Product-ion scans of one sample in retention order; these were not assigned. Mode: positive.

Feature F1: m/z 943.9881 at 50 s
85.9290:4 420.9133:19 585.1277:9 586.1832:13 604.7168:11 712.7751:11 720.0189:15 813.2784:12 850.0025:11 863.6370:10 900.7872:8 943.9953:100

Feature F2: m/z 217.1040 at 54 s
97.0225:17 113.0574:10 133.9301:14 157.0761:14 181.9827:11 208.9517:13 217.1041:100

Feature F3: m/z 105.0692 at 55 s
103.0492:9 105.0696:100

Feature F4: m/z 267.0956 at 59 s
133.9718:10 139.0509:4 139.1684:4 181.0815:6 187.1150:14 202.0465:19 209.1161:8 220.0490:12 231.1393:7 248.0632:9 249.0880:11 249.1434:10 265.1308:4 267.0981:100

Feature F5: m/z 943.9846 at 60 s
257.1021:12 267.1581:17 346.2306:4 587.8391:4 655.2264:4 784.7240:10 793.9894:10 943.9921:100

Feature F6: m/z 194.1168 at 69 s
109.1013:38 133.9418:36 143.1051:42 152.0554:41 158.9727:27 174.9738:69 175.9743:45 176.9516:25 176.9750:89 194.1162:100

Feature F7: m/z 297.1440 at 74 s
97.0502:17 113.0534:15 120.0835:14 181.8407:14 224.9713:19 225.0370:16 238.2261:18 251.1971:12 261.0480:16 266.1273:4 281.9063:23 287.9841:15 295.2206:5 297.1459:100

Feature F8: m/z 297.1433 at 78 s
133.1044:21 139.0518:19 160.0708:23 168.0723:13 170.0584:11 191.0876:34 239.8829:17 253.0916:11 269.8964:15 279.1425:15 281.0780:13 283.0412:17 295.1217:11 297.1469:100

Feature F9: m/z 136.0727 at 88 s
103.5187:27 118.9447:27 136.0759:100

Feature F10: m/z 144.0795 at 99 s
84.9600:28 88.9513:27 99.0001:26 103.0411:28 117.0692:17 136.0450:9 144.0807:100

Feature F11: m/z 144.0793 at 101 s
83.0170:14 99.0801:17 102.9763:13 106.9651:9 118.0710:12 124.9746:11 126.9975:14 127.0739:13 128.0207:9 133.9785:18 135.9171:11 144.0797:100

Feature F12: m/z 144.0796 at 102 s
79.0146:10 84.9582:23 102.9682:17 103.0510:14 106.9917:8 108.0863:14 115.9662:15 118.0752:18 125.0925:12 125.9716:9 125.9873:14 126.0991:16 127.0782:26 144.0827:100

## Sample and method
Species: Homo sapiens
Mass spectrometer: maXis
Method: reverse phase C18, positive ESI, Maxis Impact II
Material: skin swab, armpit
Time: Week 5
Clinical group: healthy
Study: Lululemon clothes study
Accession: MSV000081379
